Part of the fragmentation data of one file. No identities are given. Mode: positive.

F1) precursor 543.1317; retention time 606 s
data <- data.frame(peak_mz = c(533.310, 526.301, 525.182, 524.178, 507.317, 506.264, 498.323, 497.070, 483.277, 446.249, 445.282, 444.222, 429.264, 422.163, 412.370, 410.296, 409.157, 381.200, 368.255, 365.209, 364.323, 363.402, 362.226, 347.081, 321.233, 293.121, 201.113, 200.174),
  y = c(7, 15, 47, 28, 5, 7, 9, 5, 7, 6, 14, 100, 9, 6, 6, 13, 52, 13, 6, 17, 7, 10, 9, 6, 7, 20, 40, 13))

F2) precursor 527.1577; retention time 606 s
data <- data.frame(peak_mz = c(510.317, 509.219, 468.206, 467.173, 428.149, 407.319, 366.279, 365.179, 348.231, 347.204, 305.258, 185.089),
  y = c(4, 24, 12, 51, 9, 4, 13, 100, 11, 91, 7, 4))

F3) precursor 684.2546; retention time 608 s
data <- data.frame(peak_mz = c(667.364, 666.353, 665.483, 640.364, 639.241, 638.243, 637.171, 599.129, 593.238, 584.372, 583.300, 582.200, 567.469, 566.198, 564.334, 563.295, 553.220, 543.234, 528.325, 527.260, 505.285, 504.189, 476.503, 472.344, 467.063, 429.145, 407.081, 341.222),
  y = c(37, 100, 90, 22, 26, 21, 20, 19, 14, 25, 30, 16, 16, 21, 17, 15, 20, 22, 28, 74, 40, 82, 19, 14, 27, 44, 52, 30))

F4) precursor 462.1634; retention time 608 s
data <- data.frame(peak_mz = c(446.308, 445.180, 444.227, 443.233),
  y = c(13, 100, 14, 6))

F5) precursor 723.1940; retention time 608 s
data <- data.frame(peak_mz = c(713.668, 707.422, 706.331, 705.425, 704.420, 678.270, 677.208, 676.034, 663.095, 662.041, 639.265, 625.167, 610.419, 609.525, 603.260, 591.130, 586.125, 577.265, 576.220, 561.349, 544.227, 543.197, 542.247, 527.233, 495.108, 385.258, 381.268, 219.202),
  y = c(9, 9, 20, 52, 49, 9, 11, 13, 10, 9, 12, 9, 10, 9, 10, 12, 8, 12, 11, 12, 14, 19, 9, 22, 9, 30, 100, 9))

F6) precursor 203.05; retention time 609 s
data <- data.frame(peak_mz = c(185.186, 184.166, 157.183, 142.044, 113.062, 112.059),
  y = c(13, 6, 5, 100, 5, 10))

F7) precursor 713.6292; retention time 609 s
data <- data.frame(peak_mz = c(696.370, 695.238, 694.281, 677.374, 676.587, 668.367, 667.134, 654.077, 653.096, 651.969, 612.262, 602.458, 598.208, 597.299, 596.411, 592.116, 583.264, 553.269, 550.271, 543.111, 535.230, 534.420, 528.163, 527.186, 510.862, 490.114, 429.252, 208.138),
  y = c(46, 60, 100, 14, 11, 23, 16, 12, 26, 25, 21, 12, 20, 22, 16, 42, 22, 11, 18, 26, 26, 13, 14, 78, 12, 12, 13, 15))

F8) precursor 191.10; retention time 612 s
data <- data.frame(peak_mz = c(175.194, 173.193, 144.161, 130.114, 128.138, 126.996, 122.968, 113.155),
  y = c(4, 100, 7, 10, 8, 17, 43, 4))

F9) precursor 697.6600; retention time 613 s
data <- data.frame(peak_mz = c(680.216, 679.359, 678.360, 653.321, 652.541, 638.251, 637.141, 623.256, 596.371, 583.416, 581.338, 577.276, 576.252, 568.420, 565.144, 563.210, 528.440, 527.209, 476.391, 429.220),
  y = c(16, 17, 19, 5, 4, 4, 5, 4, 16, 5, 6, 4, 5, 4, 5, 4, 8, 100, 19, 13))

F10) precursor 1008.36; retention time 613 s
data <- data.frame(peak_mz = c(991.547, 990.502, 989.568, 988.628, 965.511, 963.132, 947.341, 907.572, 890.236, 889.096, 877.308, 876.256, 861.280, 860.191, 852.236, 851.359, 769.045, 685.460, 671.467, 667.448, 666.296, 665.481, 664.533, 648.982, 503.084, 487.022, 486.374, 325.007),
  y = c(64, 100, 85, 51, 18, 20, 24, 14, 13, 17, 25, 19, 18, 14, 13, 22, 15, 36, 16, 15, 18, 19, 19, 20, 20, 18, 17, 79))

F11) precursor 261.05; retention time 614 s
data <- data.frame(peak_mz = c(243.177, 242.209, 231.945, 224.264, 218.240, 217.139, 215.237, 214.260, 201.067, 200.021, 198.218, 192.077, 189.215, 172.214, 170.163, 148.118, 130.143),
  y = c(90, 100, 6, 18, 5, 9, 6, 9, 6, 8, 7, 23, 8, 9, 12, 5, 8))

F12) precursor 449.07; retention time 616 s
data <- data.frame(peak_mz = c(439.131, 432.232, 431.264, 430.304, 412.215, 404.283, 402.970, 389.225, 388.412, 381.045, 365.280, 359.110, 332.227, 331.248, 330.267, 223.039, 163.101),
  y = c(5, 16, 74, 35, 5, 8, 100, 5, 5, 54, 13, 5, 7, 5, 5, 62, 5))

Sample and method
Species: Bacillus
Acquired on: LTQ FT
Preparation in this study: Bacterial colonies on agar sampled directly by nanospray desorption electrospray ionisation (nanoDESI) MS/MS on an LTQ FT instrument.
Study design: Bacterial colonies of many Bacillus and Pseudomonas strains were analysed by nanoDESI MS/MS to build a molecular network of their metabolites. The design compares strains across two genera without treatments.
Sample: method: nanoDESI LTQ FT; material: bacterial colony
Project: MS/MS networking guided analysis of molecule and gene cluster families - Figure 1
